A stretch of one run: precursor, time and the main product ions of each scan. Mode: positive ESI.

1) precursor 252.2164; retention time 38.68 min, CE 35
Mass,Relative intensity
124.011,2
150.987,2
196.075,3
207.187,100
211.022,20
229.015,6
231.756,3
234.148,10
235.036,6
235.976,3

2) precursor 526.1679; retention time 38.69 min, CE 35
Mass,Relative intensity
252.257,13
269.015,32
353.355,26
364.042,70
385.998,56
398.035,20
402.369,100
411.757,33
435.172,29
438.411,22
479.831,16
490.197,13
507.081,26
508.318,20
517.429,20

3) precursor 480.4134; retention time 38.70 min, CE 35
Mass,Relative intensity
286.291,41
314.127,96
324.002,49
341.928,32
349.671,62
372.889,25
423.355,67
433.712,27
437.004,41
453.430,41
461.961,46
462.810,46
468.298,100

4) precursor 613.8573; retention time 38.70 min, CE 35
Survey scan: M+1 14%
Mass,Relative intensity
173.180,11
470.036,23
477.048,66
509.142,26
515.196,14
538.192,12
554.642,39
568.180,14
572.228,34
576.036,28
577.220,66
595.649,55
603.503,100

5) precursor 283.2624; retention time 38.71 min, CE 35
Mass,Relative intensity
94.952,23
96.950,7
108.944,16
120.998,7
122.992,6
135.088,13
137.124,8
139.005,4
149.136,15
151.200,9
155.074,3
163.113,12
165.134,5
176.918,7
191.074,9
195.080,4
212.952,4
241.141,6
241.919,6
247.103,51
265.170,100
267.114,5

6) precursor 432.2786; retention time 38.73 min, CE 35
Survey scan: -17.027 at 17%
Mass,Relative intensity
415.280,100

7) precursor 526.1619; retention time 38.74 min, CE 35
Mass,Relative intensity
454.549,25
464.037,42
480.589,79
490.140,19
508.002,100

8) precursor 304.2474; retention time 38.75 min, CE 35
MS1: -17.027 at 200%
Mass,Relative intensity
98.081,4
102.935,6
138.028,4
156.136,4
179.091,3
183.120,48
198.191,6
199.194,4
227.274,4
241.079,100
244.812,6
258.144,13
259.060,58
262.765,57
263.771,4
268.955,7
276.090,3
281.004,13
286.101,51
286.775,79
292.764,18
295.699,6

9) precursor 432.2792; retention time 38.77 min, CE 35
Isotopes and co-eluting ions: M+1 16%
Mass,Relative intensity
415.195,100

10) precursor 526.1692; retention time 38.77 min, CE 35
Mass,Relative intensity
225.167,55
302.098,21
397.372,34
409.211,100
428.118,70
452.398,45
467.231,71
468.300,18
480.333,34
483.192,43
484.719,60
500.937,56
507.710,30
508.503,50

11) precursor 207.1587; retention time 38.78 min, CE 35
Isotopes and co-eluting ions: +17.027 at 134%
Mass,Relative intensity
88.952,17
106.955,2
132.972,45
144.983,28
151.067,100
165.083,2
189.079,7

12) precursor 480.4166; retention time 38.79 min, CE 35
Mass,Relative intensity
221.839,32
351.765,47
366.137,20
393.207,87
422.334,30
426.776,70
435.166,23
439.092,33
445.242,29
462.486,100
463.339,41
478.874,28

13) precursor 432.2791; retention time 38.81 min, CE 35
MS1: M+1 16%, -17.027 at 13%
Mass,Relative intensity
415.178,100

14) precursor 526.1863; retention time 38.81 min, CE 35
Mass,Relative intensity
305.035,16
312.138,83
377.100,39
379.703,73
428.068,89
439.003,23
485.503,85
497.877,60
508.310,100
509.182,87
514.669,87
518.386,53
520.041,56

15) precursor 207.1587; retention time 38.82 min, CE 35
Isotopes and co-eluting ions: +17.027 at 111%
Mass,Relative intensity
88.928,23
133.042,60
145.053,36
150.948,100
189.105,8

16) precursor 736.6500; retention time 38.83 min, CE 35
Mass,Relative intensity
565.013,30
585.628,26
654.829,23
689.817,100
691.003,47
692.526,36
700.847,91
718.595,23
719.516,92
720.799,24

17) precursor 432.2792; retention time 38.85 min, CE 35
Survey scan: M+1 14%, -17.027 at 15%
Mass,Relative intensity
415.153,6
416.268,100

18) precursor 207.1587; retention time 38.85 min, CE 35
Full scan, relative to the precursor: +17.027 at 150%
Mass,Relative intensity
89.005,22
100.963,2
106.997,2
119.095,2
132.993,48
144.955,39
150.999,100
160.964,2
165.954,3
189.132,7

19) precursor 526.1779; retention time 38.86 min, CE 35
Mass,Relative intensity
327.378,9
400.653,14
464.905,22
480.215,7
482.360,5
484.577,17
508.269,100
511.729,32
517.059,16

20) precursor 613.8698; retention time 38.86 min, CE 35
Mass,Relative intensity
271.093,73
298.308,49
481.462,100
492.372,41
556.983,31
575.284,73
595.664,28

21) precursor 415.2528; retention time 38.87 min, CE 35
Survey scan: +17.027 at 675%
Mass,Relative intensity
131.046,3
133.064,100
176.965,76
178.892,4
195.252,2
219.159,8
221.034,23
239.285,13
264.957,22
283.338,8
302.196,5
309.096,34
327.106,34
327.713,6
332.277,2
353.243,14
369.124,4
370.384,4
371.288,24
373.088,3
387.220,3
397.014,29

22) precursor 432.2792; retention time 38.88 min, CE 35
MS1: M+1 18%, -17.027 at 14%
Mass,Relative intensity
415.024,5
416.168,100

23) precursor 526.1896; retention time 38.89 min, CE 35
Mass,Relative intensity
304.070,14
364.877,12
386.156,19
414.052,14
452.067,6
466.878,8
480.006,5
483.097,13
484.945,18
488.104,5
490.154,24
490.860,9
507.875,100
508.608,23
515.619,9

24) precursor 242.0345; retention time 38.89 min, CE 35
Mass,Relative intensity
95.122,3
107.083,4
108.947,4
147.192,2
149.042,7
156.987,2
168.192,2
169.202,3
183.094,3
195.880,3
197.132,4
200.830,100
205.208,11
218.846,8
221.160,2
223.068,18
224.064,40

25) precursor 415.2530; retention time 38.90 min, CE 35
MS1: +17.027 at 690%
Mass,Relative intensity
133.063,100
175.116,11
177.042,57
209.082,3
221.207,37
239.219,7
265.149,41
283.231,11
303.748,4
309.289,26
327.276,40
353.233,6
354.064,4
357.261,2
368.827,2
371.317,55
378.698,4
379.441,4
397.113,32
400.873,4
406.855,7

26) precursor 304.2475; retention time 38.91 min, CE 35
Mass,Relative intensity
100.939,4
103.051,4
138.863,2
183.110,20
188.134,3
219.050,3
240.880,28
257.763,4
258.935,29
259.993,3
262.762,100
263.912,5
269.179,2
280.106,4
280.962,11
286.146,25
286.825,33

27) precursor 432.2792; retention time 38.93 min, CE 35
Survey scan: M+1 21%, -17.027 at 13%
Mass,Relative intensity
415.030,4
416.301,100

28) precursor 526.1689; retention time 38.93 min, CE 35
Mass,Relative intensity
379.002,10
416.466,18
462.995,29
484.016,11
484.890,14
487.824,29
498.489,12
506.282,11
508.142,100
509.198,15
510.367,18

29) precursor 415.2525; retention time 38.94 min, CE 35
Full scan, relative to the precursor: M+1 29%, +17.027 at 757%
Mass,Relative intensity
131.010,4
133.004,100
174.913,4
177.067,92
219.025,3
221.031,20
223.151,15
239.149,8
265.053,14
283.151,13
303.222,5
309.030,17
309.792,3
327.217,37
352.959,7
356.078,3
368.964,15
371.289,29
374.238,4
387.142,5
392.061,4
397.024,25

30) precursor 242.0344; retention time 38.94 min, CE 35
Mass,Relative intensity
71.001,4
80.911,8
109.040,9
111.921,4
112.976,5
121.110,16
134.942,16
141.981,5
149.190,9
180.867,7
183.869,5
185.107,5
186.090,4
196.110,8
197.062,8
200.841,100
205.192,21
223.251,32
224.039,61
224.944,24
227.271,4
232.917,5

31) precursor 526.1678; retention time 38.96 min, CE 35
Mass,Relative intensity
302.017,31
367.982,26
400.227,46
462.525,61
467.035,32
470.911,45
478.132,27
483.262,37
500.877,27
506.119,50
507.798,75
508.811,100
510.920,33

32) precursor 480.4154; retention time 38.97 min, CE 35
Mass,Relative intensity
161.137,40
231.980,79
294.067,54
330.265,64
367.165,36
381.323,29
400.136,54
415.040,43
416.889,51
420.094,58
424.933,47
434.064,66
438.710,76
462.447,100
465.173,40

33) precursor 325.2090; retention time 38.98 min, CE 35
Mass,Relative intensity
212.161,3
268.296,49
269.266,100
278.968,4
280.067,2
307.114,6

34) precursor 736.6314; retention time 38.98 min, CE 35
Mass,Relative intensity
345.114,53
479.968,36
591.327,45
650.166,57
692.890,100
717.474,36
721.421,45
727.330,86

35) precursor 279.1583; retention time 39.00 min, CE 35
Mass,Relative intensity
123.100,3
138.924,2
148.978,27
151.122,3
167.067,6
201.090,8
204.928,100
221.121,3
222.116,2
233.017,8
234.824,2
237.884,3
243.228,4
261.172,17

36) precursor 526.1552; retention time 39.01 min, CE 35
Mass,Relative intensity
270.132,22
308.334,32
394.411,67
426.108,64
480.519,30
484.881,93
485.956,20
508.112,100

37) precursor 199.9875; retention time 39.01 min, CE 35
Mass,Relative intensity
110.905,3
158.853,100
182.150,3

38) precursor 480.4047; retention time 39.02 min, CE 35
Mass,Relative intensity
256.775,67
263.237,29
278.003,40
300.053,42
308.938,45
319.326,25
365.337,40
371.214,22
396.989,47
398.814,53
405.716,22
424.004,38
425.020,35
431.471,51
433.869,51
434.994,89
436.185,31
437.978,100
443.768,42
451.915,36
461.662,93
462.539,93

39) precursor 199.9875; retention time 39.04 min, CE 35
Mass,Relative intensity
83.999,2
98.068,3
111.023,2
158.892,100
182.031,4

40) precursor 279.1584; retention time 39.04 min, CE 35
Mass,Relative intensity
94.973,2
135.143,3
149.020,37
166.898,5
201.072,2
204.851,100
220.096,3
233.044,4
236.879,3
237.912,2
261.138,19
262.149,2

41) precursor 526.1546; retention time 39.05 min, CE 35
Mass,Relative intensity
416.929,35
461.868,86
464.728,66
490.084,67
494.159,88
507.521,100
508.309,33
509.017,77

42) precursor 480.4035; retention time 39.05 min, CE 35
Mass,Relative intensity
137.114,12
392.861,14
421.248,11
434.199,21
438.772,53
445.422,22
452.255,19
461.919,100
462.854,20
473.227,40

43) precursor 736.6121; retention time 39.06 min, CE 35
Mass,Relative intensity
473.346,83
559.611,100
686.092,97

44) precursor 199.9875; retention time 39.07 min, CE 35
Mass,Relative intensity
111.023,2
158.950,100

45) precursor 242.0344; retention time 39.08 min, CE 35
Mass,Relative intensity
97.041,5
108.917,5
121.008,9
122.924,9
144.183,2
149.008,9
163.115,5
185.098,6
189.197,2
197.056,11
199.979,9
200.935,100
205.110,2
206.167,10
209.883,3
213.156,2
213.942,6
216.039,3
218.874,3
223.201,28
224.172,40
224.877,10

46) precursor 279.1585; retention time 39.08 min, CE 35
Mass,Relative intensity
135.034,3
147.086,4
148.895,41
166.912,7
201.006,8
203.213,3
204.824,100
209.201,3
221.018,7
223.108,3
233.070,3
235.066,2
237.138,5
237.945,5
243.196,4
261.266,18

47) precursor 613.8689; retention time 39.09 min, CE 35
Mass,Relative intensity
307.249,19
452.922,26
481.393,21
499.334,49
525.639,17
531.385,45
538.276,19
552.565,14
554.703,19
575.759,36
577.799,10
595.561,100
596.256,33
600.555,58

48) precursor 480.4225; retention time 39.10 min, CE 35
Mass,Relative intensity
214.977,12
251.237,41
338.774,19
341.046,21
352.073,23
368.104,55
390.934,33
419.276,21
433.920,100
436.298,15
437.530,26
445.074,36
450.732,83
458.317,89
462.504,70
465.085,23
477.904,19

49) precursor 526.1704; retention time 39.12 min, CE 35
Mass,Relative intensity
377.280,58
404.877,46
424.761,54
443.509,81
446.045,73
453.866,65
472.487,87
482.802,100
507.694,65

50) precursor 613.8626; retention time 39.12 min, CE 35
Mass,Relative intensity
230.091,35
270.053,58
357.435,44
416.129,28
453.383,22
454.328,58
475.476,100
486.875,38
497.411,73
572.996,58
575.861,43
594.852,50
595.553,72

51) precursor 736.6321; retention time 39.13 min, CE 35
Mass,Relative intensity
592.137,61
612.120,43
628.317,67
639.201,100
643.451,25
656.937,68
663.290,28
675.578,29
700.422,27
718.078,76
719.278,37
722.194,49

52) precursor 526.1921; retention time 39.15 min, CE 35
Mass,Relative intensity
388.271,29
391.238,47
433.063,25
462.781,27
467.935,54
480.153,38
481.414,92
489.229,39
489.982,57
507.992,96
509.146,100
514.397,62

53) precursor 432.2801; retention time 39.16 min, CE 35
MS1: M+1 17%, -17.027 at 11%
Mass,Relative intensity
396.996,3
415.193,100

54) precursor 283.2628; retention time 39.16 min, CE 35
Mass,Relative intensity
81.068,6
82.932,4
85.051,4
92.990,6
95.056,20
106.980,5
109.005,16
121.148,12
123.108,10
135.051,24
137.152,6
149.039,12
163.062,12
168.883,5
177.094,4
199.044,6
213.194,7
229.251,4
237.032,5
247.239,53
265.292,100
266.231,6

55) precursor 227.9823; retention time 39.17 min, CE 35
Mass,Relative intensity
95.017,2
186.884,100
193.219,2
209.158,5
210.103,8
211.110,4

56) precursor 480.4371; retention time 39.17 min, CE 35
Mass,Relative intensity
225.237,13
233.073,9
390.162,19
390.911,8
393.967,8
399.377,36
420.841,26
425.052,7
437.069,6
444.884,23
462.174,100
463.377,25

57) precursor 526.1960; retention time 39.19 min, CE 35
Mass,Relative intensity
215.048,28
276.063,61
340.120,91
415.279,49
449.832,57
479.043,21
479.981,93
482.390,72
489.491,72
495.770,100
502.797,78
505.786,58
507.906,42
508.916,28

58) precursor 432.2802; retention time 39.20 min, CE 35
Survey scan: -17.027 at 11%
Mass,Relative intensity
415.302,100

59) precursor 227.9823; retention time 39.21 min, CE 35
Mass,Relative intensity
182.007,4
186.955,100
192.236,3
209.173,4
210.128,5

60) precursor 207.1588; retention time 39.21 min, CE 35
Mass,Relative intensity
89.018,24
100.944,3
133.076,52
144.958,30
151.089,100
165.972,3
179.030,4
189.125,11

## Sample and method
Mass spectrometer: LTQ-FT (Thermo Fisher Scientific)
This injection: blank injection
Dataset: LC-MS analysis of parsley
Repository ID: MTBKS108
